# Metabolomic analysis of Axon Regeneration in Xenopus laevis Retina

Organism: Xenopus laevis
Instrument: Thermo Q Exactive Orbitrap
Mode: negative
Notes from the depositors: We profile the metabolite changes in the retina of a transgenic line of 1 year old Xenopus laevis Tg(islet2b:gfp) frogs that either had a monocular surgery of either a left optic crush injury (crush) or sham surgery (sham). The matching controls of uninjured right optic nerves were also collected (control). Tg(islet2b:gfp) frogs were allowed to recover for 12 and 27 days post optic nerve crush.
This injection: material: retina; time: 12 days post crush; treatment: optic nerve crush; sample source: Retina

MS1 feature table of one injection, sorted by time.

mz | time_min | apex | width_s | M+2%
152.9247 | 2.87 | 3.3e4 | 4 | -
110.9989 | 2.87 | 2.7e4 | 10 | -
248.8872 | 2.87 | 1.6e4 | 7 | -
216.8767 | 2.87 | 1.6e4 | 7 | -
235.9261 | 2.89 | 2.9e5 | 5 | -
146.9378 | 2.89 | 2.8e5 | 6 | -
82.9707 | 2.89 | 2.5e5 | 5 | -
345.1837 | 2.89 | 2.3e5 | 5 | -
186.0014 | 2.89 | 2.2e5 | 7 | -
142.8958 | 2.89 | 2.1e5 | 4 | -
84.0079 | 2.89 | 1.4e5 | 4 | -
118.0135 | 2.89 | 1.4e5 | 5 | -
145.0498 | 2.89 | 1.3e5 | 5 | -
158.8460 | 2.89 | 1.2e5 | 5 | -
75.0075 | 2.89 | 1.2e5 | 5 | -
255.8223 | 2.89 | 1.2e5 | 4 | -
178.8149 | 2.89 | 1.2e5 | 5 | -
191.8546 | 2.89 | 1.1e5 | 5 | -
172.8672 | 2.89 | 1.1e5 | 5 | -
89.0233 | 2.89 | 1.0e5 | 4 | -
188.9326 | 2.89 | 1.0e5 | 5 | -
114.0163 | 2.89 | 9.9e4 | 5 | -
228.9940 | 2.89 | 9.8e4 | 6 | -
176.8167 | 2.89 | 8.3e4 | 8 | -
126.9349 | 2.89 | 7.5e4 | 6 | -
158.9778 | 2.89 | 7.1e4 | 5 | -
144.8940 | 2.89 | 7.0e4 | 8 | -
185.8651 | 2.89 | 6.2e4 | 5 | -
206.0125 | 2.89 | 5.9e4 | 5 | -
325.1846 | 2.89 | 5.8e4 | 12 | -
249.9419 | 2.89 | 5.7e4 | 4 | -
98.9056 | 2.89 | 5.7e4 | 5 | -
103.0137 | 2.89 | 5.6e4 | 6 | -
102.9557 | 2.89 | 5.1e4 | 7 | -
94.0101 | 2.89 | 4.7e4 | 8 | -
107.9847 | 2.89 | 4.4e4 | 5 | -
208.8265 | 2.89 | 3.8e4 | 8 | -
118.0036 | 2.89 | 3.3e4 | 10 | -
132.8694 | 2.89 | 2.5e4 | 7 | -
138.9794 | 2.89 | 2.4e4 | 6 | -
87.7114 | 2.91 | 5.1e4 | 4 | -
87.7105 | 2.91 | 4.1e4 | 8 | -
87.7128 | 2.91 | 3.3e4 | 5 | -
223.7982 | 2.98 | 2.7e5 | 4 | -
156.0557 | 2.98 | 1.1e5 | 7 | -
159.8686 | 2.99 | 1.3e5 | 4 | -
170.8700 | 2.99 | 1.1e5 | 15 | -
227.7936 | 2.99 | 4.9e4 | 7 | -
197.3579 | 2.99 | 2.5e4 | 9 | -
90.9790 | 3.05 | 2.3e5 | 15 | -
145.0496 | 3.05 | 1.5e5 | 4 | -
345.1833 | 3.10 | 2.6e5 | 24 | -
158.8458 | 3.10 | 2.1e5 | 8 | -
87.7145 | 3.10 | 1.4e5 | 12 | -
224.8032 | 3.10 | 1.2e5 | 8 | -
174.0876 | 3.10 | 1.0e5 | 40 | -
469.7124 | 3.10 | 8.9e4 | 8 | -
87.7113 | 3.12 | 1.1e5 | 5 | -
87.7131 | 3.12 | 1.0e5 | 6 | -
441.4266 | 3.12 | 7.6e4 | 6 | -
159.8682 | 3.13 | 2.1e5 | 4 | -
257.0528 | 3.13 | 2.0e5 | 7 | -
172.0822 | 3.13 | 1.8e5 | 12 | -
87.7131 | 3.13 | 1.4e5 | 5 | -
105.0173 | 3.13 | 1.2e5 | 7 | -
421.2267 | 3.15 | 2.7e5 | 32 | -
113.9878 | 3.15 | 1.7e5 | 107 | -
219.0902 | 3.15 | 1.6e5 | 14 | -
178.8796 | 3.15 | 1.5e5 | 27 | -
386.0746 | 3.15 | 1.4e5 | 26 | -
293.1760 | 3.15 | 1.2e5 | 75 | -
383.1574 | 3.15 | 6.7e4 | 13 | -
139.0009 | 3.17 | 1.3e5 | 15 | -
439.6842 | 3.17 | 1.2e5 | 38 | -
125.8985 | 3.17 | 1.0e5 | 12 | -
287.1515 | 3.17 | 8.1e4 | 9 | -
148.0064 | 3.19 | 2.8e5 | 22 | -
155.9695 | 3.19 | 2.2e5 | 12 | -
142.8956 | 3.19 | 1.8e5 | 10 | -
90.9098 | 3.19 | 1.6e5 | 21 | -
305.9633 | 3.19 | 1.4e5 | 10 | -
87.7178 | 3.19 | 1.3e5 | 6 | -
118.0134 | 3.19 | 1.3e5 | 10 | -
90.5176 | 3.19 | 9.7e4 | 9 | -
90.9728 | 3.19 | 8.2e4 | 16 | -
209.8333 | 3.19 | 7.8e4 | 28 | -
123.9009 | 3.20 | 2.4e5 | 10 | -
131.0339 | 3.20 | 2.4e5 | 5 | -
87.7175 | 3.20 | 1.6e5 | 36 | -
91.0298 | 3.20 | 8.1e4 | 20 | -
91.0318 | 3.20 | 7.7e4 | 12 | -
90.9863 | 3.22 | 2.9e5 | 14 | -
87.7155 | 3.22 | 1.2e5 | 19 | -
91.0187 | 3.22 | 1.1e5 | 13 | -
129.0294 | 3.22 | 7.5e4 | 4 | -
225.7955 | 3.24 | 2.5e5 | 15 | -
158.0813 | 3.24 | 9.6e4 | 17 | -
134.0461 | 3.24 | 7.3e4 | 26 | -
186.0012 | 3.26 | 1.8e5 | 21 | -
91.4906 | 3.26 | 1.0e5 | 12 | -
